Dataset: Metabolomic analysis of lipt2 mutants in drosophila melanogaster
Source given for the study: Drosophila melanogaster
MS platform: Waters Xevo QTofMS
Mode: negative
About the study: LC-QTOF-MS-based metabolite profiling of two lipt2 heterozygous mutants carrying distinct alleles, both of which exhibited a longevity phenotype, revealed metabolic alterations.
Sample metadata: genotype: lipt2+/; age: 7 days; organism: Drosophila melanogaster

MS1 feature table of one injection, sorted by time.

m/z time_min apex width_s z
170.127 14.12 3.0e0 4 -
155.068 14.15 7.1e0 11 -
90.997 14.15 5.1e0 9 -
121.032 14.15 3.0e0 8 -
128.001 14.16 9.5e0 8 -
318.190 14.16 5.1e0 2 -
398.312 14.17 1.0e1 5 -
589.123 14.18 1.5e1 4 -
640.104 14.18 2.0e0 6 -
99.007 14.20 8.1e0 5 -
70.945 14.22 4.1e0 11 -
375.257 14.23 9.4e0 6 -
105.017 14.24 1.2e1 2 -
498.939 14.25 1.2e1 4 -
229.183 14.25 8.1e0 6 -
159.066 14.25 3.0e0 4 -
327.231 14.26 1.5e1 3 -
411.318 14.29 1.4e1 5 -
72.943 14.29 8.1e0 7 -
60.018 14.30 1.1e1 9 -
125.042 14.33 1.1e1 3 -
87.043 14.33 7.1e0 6 -
143.105 14.36 7.1e0 6 -
120.040 14.38 6.1e0 6 -
257.213 14.40 5.1e0 4 -
87.046 14.41 6.1e0 6 -
142.122 14.43 1.0e1 4 -
128.002 14.43 9.1e0 10 -
142.980 14.43 8.1e0 7 -
293.206 14.44 1.3e1 6 -
279.165 14.44 1.2e1 5 -
105.020 14.44 8.1e0 8 -
191.086 14.44 5.1e0 5 -
168.991 14.45 6.1e0 8 -
61.989 14.46 7.8e0 12 -
158.118 14.47 3.0e0 7 -
91.004 14.48 8.5e0 6 -
60.019 14.51 9.3e0 7 -
412.956 14.51 6.1e0 6 -
125.042 14.53 7.1e0 8 -
105.016 14.53 5.1e0 6 -
352.285 14.54 9.0e0 6 -
61.991 14.55 7.2e0 8 -
115.920 14.55 4.1e0 4 -
177.083 14.57 5.6e0 6 -
212.978 14.57 5.1e0 8 -
191.086 14.59 4.1e0 7 -
157.088 14.60 5.1e0 4 -
356.249 14.64 1.3e1 7 -
146.967 14.65 7.1e0 6 -
449.296 14.65 6.6e0 4 -
162.979 14.65 4.1e0 6 -
287.223 14.66 8.7e0 5 -
128.005 14.68 8.2e0 11 -
143.110 14.68 6.1e0 6 -
110.981 14.71 6.1e0 6 -
101.112 14.78 9.1e0 4 -
110.977 14.78 7.0e0 5 -
134.895 14.79 1.1e1 3 -
91.005 14.79 1.1e1 12 -
375.272 14.80 1.4e1 6 -
197.005 14.82 1.4e1 10 -
126.934 14.82 5.5e0 6 -
253.211 14.83 1.5e1 7 -
142.017 14.83 1.3e1 6 -
105.018 14.85 7.1e0 4 -
61.987 14.87 1.2e1 6 -
535.217 14.87 1.0e1 4 -
406.309 14.87 6.3e0 7 -
61.991 14.88 1.3e1 9 -
128.005 14.88 7.1e0 8 -
157.117 14.92 6.1e0 9 -
99.007 14.94 8.2e0 21 -
307.233 14.95 1.2e1 4 -
84.939 14.95 3.0e0 6 -
179.055 14.96 6.1e0 6 -
87.047 14.96 5.1e0 6 -
200.174 14.97 9.1e0 10 -
126.938 14.97 8.1e0 6 -
110.981 14.97 6.5e0 7 -
87.006 14.99 4.8e0 5 -
162.911 15.00 9.4e0 6 -
143.111 15.02 4.1e0 5 -
280.232 15.03 1.1e1 4 -
131.072 15.03 6.1e0 7 -
227.197 15.04 1.4e1 8 -
277.214 15.04 1.1e1 6 -
132.897 15.04 6.4e0 8 -
660.436 15.04 3.0e0 8 -
210.900 15.08 5.1e0 8 -
497.295 15.10 1.2e1 4 -
491.351 15.10 6.1e0 6 -
68.997 15.10 5.1e0 6 -
135.899 15.11 1.1e1 7 -
128.004 15.13 7.3e0 10 -
589.280 15.17 9.5e0 6 -
341.116 15.18 1.4e1 8 -
148.062 15.18 8.0e0 6 -
94.981 15.18 4.3e0 6 -
60.019 15.20 1.1e1 4 -
209.010 15.20 7.8e0 8 -
182.986 15.21 1.1e1 4 -
128.001 15.22 1.0e1 4 -
720.485 15.22 1.0e1 7 -
831.436 15.23 1.4e1 6 -
197.010 15.24 1.5e1 14 -
105.019 15.24 9.1e0 8 -
323.224 15.25 9.1e0 10 -
735.476 15.27 1.3e1 3 -
180.975 15.27 1.0e1 7 -
119.947 15.27 2.0e0 6 -
280.241 15.28 1.4e1 8 -
125.045 15.29 8.1e0 5 -
302.978 15.29 6.9e0 6 -
212.977 15.29 6.1e0 6 -
891.553 15.30 1.0e1 12 -
197.005 15.31 1.4e1 12 -
157.016 15.31 7.1e0 8 -
96.967 15.31 5.1e0 10 -
121.027 15.31 5.1e0 7 -
61.991 15.31 5.1e0 4 -
128.009 15.32 1.2e1 3 -
341.117 15.32 7.8e0 4 -
114.058 15.32 4.1e0 4 -
282.258 15.34 1.2e1 6 -
227.200 15.35 1.2e1 7 -
509.352 15.35 1.2e1 2 -
516.395 15.35 9.1e0 4 -
701.493 15.36 6.1e0 6 -
492.363 15.36 5.9e0 6 -
662.457 15.37 9.1e0 5 -
84.986 15.37 4.1e0 5 -
201.038 15.37 3.0e0 6 -
109.045 15.37 3.0e0 5 -
128.004 15.38 1.4e1 10 -
460.327 15.38 1.4e1 8 -
209.006 15.38 1.2e1 4 -
307.227 15.38 1.1e1 6 -
118.992 15.38 4.3e0 3 -
182.993 15.39 1.0e1 10 -
253.214 15.39 5.1e0 8 -
391.288 15.39 4.1e0 5 -
791.564 15.43 1.4e1 6 -
305.026 15.43 3.0e0 6 -
101.063 15.43 2.0e0 9 -
82.947 15.44 3.0e0 7 -
68.997 15.45 2.0e0 8 -
307.014 15.46 1.0e1 7 -
179.051 15.46 4.1e0 6 -
869.534 15.48 6.1e0 6 -
781.482 15.49 1.5e1 4 -
466.345 15.49 7.1e0 8 -
307.004 15.51 9.1e0 5 -
145.060 15.51 3.0e0 2 -
129.013 15.52 6.1e0 6 -
120.038 15.52 4.1e0 4 -
114.995 15.52 4.1e0 5 -
655.485 15.52 2.0e0 4 -
908.562 15.53 7.1e0 6 -
101.021 15.53 3.0e0 4 -
820.513 15.55 1.4e1 5 -
465.345 15.55 1.0e1 6 -
227.200 15.57 1.2e1 6 -
197.006 15.57 1.2e1 8 -
115.075 15.57 4.7e0 5 -
269.237 15.57 3.0e0 5 -
168.990 15.58 9.1e0 5 -
179.054 15.58 7.1e0 6 -
341.106 15.58 6.7e0 8 -
525.436 15.59 1.3e1 3 -
98.942 15.59 6.9e0 6 -
191.095 15.59 2.0e0 4 -
750.520 15.60 9.1e0 5 -
148.060 15.60 6.8e0 3 -
557.471 15.60 6.1e0 4 -
157.127 15.60 6.1e0 3 -
962.533 15.60 5.1e0 4 -
60.017 15.60 4.1e0 5 -
261.143 15.60 3.0e0 6 -
85.024 15.60 2.0e0 5 -
125.041 15.63 7.0e0 12 -
209.002 15.64 1.1e1 16 -
155.070 15.64 4.1e0 6 -
115.074 15.64 3.0e0 5 -
766.565 15.64 2.6e0 6 -
307.015 15.65 8.1e0 7 -
87.012 15.66 2.0e0 6 -
711.509 15.70 1.1e1 5 -
131.943 15.70 9.1e0 4 -
412.959 15.70 3.0e0 4 -
713.499 15.71 5.1e0 5 -
608.525 15.71 5.1e0 5 -
162.984 15.71 3.0e0 6 -
78.961 15.71 2.0e0 4 -
276.992 15.72 8.1e0 4 -
307.222 15.72 6.1e0 7 -
59.874 15.72 3.0e0 8 -
236.071 15.72 2.0e0 8 -
102.933 15.73 7.1e0 3 -
101.025 15.73 3.0e0 7 -
177.091 15.76 6.1e0 4 -
877.510 15.76 4.1e0 4 -
94.983 15.76 3.0e0 13 -
182.989 15.77 8.1e0 8 -
116.973 15.77 2.0e0 7 -
115.078 15.78 5.1e0 9 -
84.991 15.78 5.0e0 18 -
126.933 15.80 7.1e0 7 -
846.573 15.80 3.0e0 4 -
505.336 15.81 1.5e1 4 -
168.991 15.81 1.0e1 6 -
329.265 15.81 7.1e0 8 -
68.998 15.81 6.1e0 10 -
142.256 15.81 3.4e0 4 -
87.050 15.81 3.0e0 3 -
102.958 15.83 8.9e0 6 -
60.020 15.83 6.1e0 6 -
241.220 15.83 5.9e0 6 -
99.920 15.83 2.0e0 6 -
194.988 15.84 1.5e1 3 -
142.975 15.84 4.1e0 6 -
347.228 15.84 4.1e0 7 -
117.028 15.84 2.0e0 5 -
636.495 15.85 1.2e1 3 -
506.335 15.85 8.1e0 5 -
649.512 15.85 8.1e0 5 -
850.519 15.85 3.0e0 5 -
398.948 15.85 3.0e0 4 -
121.028 15.86 6.1e0 10 -
786.578 15.87 1.5e1 4 -
280.242 15.87 1.4e1 12 -
180.977 15.87 1.3e1 6 -
98.942 15.87 8.6e0 12 -
166.999 15.87 5.1e0 5 -
387.120 15.88 5.1e0 6 -
94.983 15.88 3.0e0 13 -
134.050 15.90 6.1e0 6 -
143.111 15.90 5.2e0 6 -
129.974 15.91 1.1e1 10 -
370.971 15.91 6.1e0 9 -
115.042 15.91 6.1e0 6 -
580.931 15.91 2.0e0 4 -
125.047 15.92 7.1e0 8 -
549.342 15.92 2.0e0 3 -
155.062 15.92 2.0e0 6 -
182.994 15.94 1.1e1 6 -
330.969 15.95 5.1e0 6 -
162.984 15.95 3.0e0 8 -
61.987 15.95 2.0e0 8 -
209.006 15.97 1.5e1 17 -
110.975 15.97 5.1e0 4 -
143.994 15.97 3.0e0 7 -
265.145 15.97 2.3e0 4 -
144.975 15.98 2.0e0 6 -
276.994 15.99 1.1e1 6 -
725.551 15.99 7.1e0 4 -
129.092 15.99 7.1e0 6 -
886.588 15.99 5.1e0 4 -
168.992 16.00 1.0e1 4 -
121.028 16.00 9.1e0 6 -
807.587 16.00 3.0e0 6 -
182.992 16.01 1.3e1 6 -
128.287 16.01 2.0e0 7 -
845.603 16.02 1.3e1 6 1
341.112 16.04 1.2e1 7 -
60.016 16.04 6.1e0 3 -
68.998 16.04 6.1e0 3 -
179.052 16.04 5.1e0 4 -
285.271 16.05 7.1e0 5 -
899.568 16.05 6.1e0 8 -
966.547 16.05 5.1e0 5 -
103.038 16.05 5.1e0 3 -
84.943 16.05 5.1e0 4 -
898.588 16.06 1.2e1 6 -
714.507 16.06 8.1e0 7 -
109.041 16.06 3.0e0 6 -
727.535 16.07 1.4e1 6 -
744.537 16.07 1.0e1 3 -
234.985 16.08 1.4e1 17 -
168.987 16.08 9.1e0 4 -
132.943 16.08 7.1e0 6 -
387.116 16.08 6.1e0 6 -
104.950 16.08 5.1e0 5 -
901.719 16.08 4.1e0 6 -
505.336 16.09 1.4e1 18 -
282.269 16.09 5.1e0 6 -
241.220 16.09 5.1e0 6 -
384.927 16.11 8.1e0 7 -
438.943 16.11 6.2e0 9 -
126.939 16.12 1.0e1 8 -
805.582 16.12 5.1e0 6 -
170.076 16.12 3.0e0 5 -
384.938 16.13 1.2e1 5 -
82.949 16.13 9.1e0 6 -
102.954 16.14 1.4e1 10 -
698.544 16.14 1.3e1 7 -
697.556 16.14 1.0e1 7 -
307.236 16.14 1.0e1 6 -
291.002 16.14 9.1e0 7 -
129.057 16.14 5.7e0 6 -
116.029 16.14 3.0e0 6 -
143.104 16.15 7.1e0 9 -
738.499 16.15 4.1e0 6 -
323.218 16.16 1.3e1 6 -
442.895 16.16 4.1e0 4 -
803.593 16.16 3.0e0 7 -
73.030 16.18 2.0e0 6 -
110.985 16.20 5.5e0 5 -
60.014 16.20 4.3e0 5 -
919.674 16.20 2.0e0 4 -
102.936 16.21 1.5e1 6 -
276.995 16.21 1.2e1 8 -
125.042 16.21 1.1e1 6 -
683.548 16.21 9.1e0 4 -
311.295 16.21 7.1e0 6 -
819.567 16.21 3.0e0 6 -
117.027 16.21 2.0e0 6 -
98.940 16.22 1.5e1 4 -
83.021 16.22 8.1e0 4 -
200.857 16.23 1.2e1 7 -
73.030 16.25 2.0e0 6 -
135.043 16.26 6.1e0 9 -
460.335 16.27 1.3e1 3 -
221.004 16.27 5.1e0 5 -
115.921 16.28 7.1e0 5 -
403.263 16.28 6.1e0 6 -
84.945 16.28 6.1e0 7 -
234.979 16.29 1.5e1 19 -
725.551 16.29 1.5e1 4 -
260.970 16.29 3.0e0 5 -
230.869 16.30 7.3e0 6 -
276.992 16.33 1.0e1 4 -
84.993 16.33 4.1e0 6 -
125.035 16.34 1.1e1 5 -
729.578 16.35 1.5e1 5 -
697.566 16.35 1.4e1 5 -
182.986 16.35 7.1e0 4 -
96.967 16.36 5.1e0 4 -
60.017 16.36 4.1e0 11 -
714.506 16.36 4.1e0 4 -
373.009 16.36 3.0e0 8 -
282.248 16.37 1.2e1 5 -
311.302 16.39 1.3e1 8 -
260.979 16.40 6.1e0 7 -
157.124 16.41 7.1e0 6 -
131.066 16.41 5.1e0 7 -
101.062 16.41 4.5e0 5 -
99.926 16.41 2.0e0 7 -
832.597 16.42 7.1e0 6 -
101.217 16.42 3.0e0 6 -
134.046 16.43 6.1e0 5 -
60.017 16.43 4.1e0 11 -
302.965 16.46 8.1e0 16 -
68.998 16.46 8.1e0 3 -
87.043 16.46 4.1e0 15 -
146.964 16.46 3.0e0 6 -
161.908 16.46 3.0e0 8 -
200.165 16.47 1.5e1 7 -
323.214 16.47 1.1e1 6 -
168.985 16.50 8.1e0 3 -
267.162 16.50 3.0e0 8 -
711.579 16.51 8.1e0 6 -
121.025 16.53 5.1e0 6 -
128.266 16.53 4.1e0 3 -
307.012 16.54 8.1e0 6 -
117.055 16.54 3.0e0 6 -
159.106 16.54 2.5e0 8 -
370.958 16.55 1.1e1 5 -
115.034 16.55 8.7e0 6 -
75.011 16.55 6.0e0 10 -
157.083 16.55 4.7e0 6 -
339.229 16.57 8.1e0 8 -
115.077 16.57 5.7e0 6 -
131.060 16.58 4.1e0 4 -
135.043 16.58 4.1e0 5 -
114.992 16.60 4.1e0 4 -
311.168 16.60 2.0e0 6 -
505.334 16.61 1.1e1 4 -
212.976 16.61 7.2e0 16 -
697.550 16.61 4.1e0 6 -
438.942 16.62 1.1e1 7 -
168.989 16.62 9.1e0 3 -
104.956 16.63 5.1e0 9 -
280.237 16.65 1.5e1 7 -
132.942 16.65 1.0e1 6 -
120.036 16.65 4.1e0 6 -
98.941 16.68 1.3e1 17 -
143.474 16.69 7.6e0 6 -
672.991 16.70 1.5e1 4 -
554.944 16.72 1.1e1 5 -
128.138 16.72 8.8e0 4 -
614.974 16.78 1.0e1 4 -
91.003 16.79 3.0e0 5 -
130.950 16.81 1.2e1 5 -
400.950 16.83 1.2e1 3 -
142.973 16.84 1.0e1 6 -
134.866 16.88 1.1e1 4 -
229.954 16.88 6.1e0 9 -
98.907 16.88 5.3e0 9 -
243.413 16.88 3.0e0 5 -
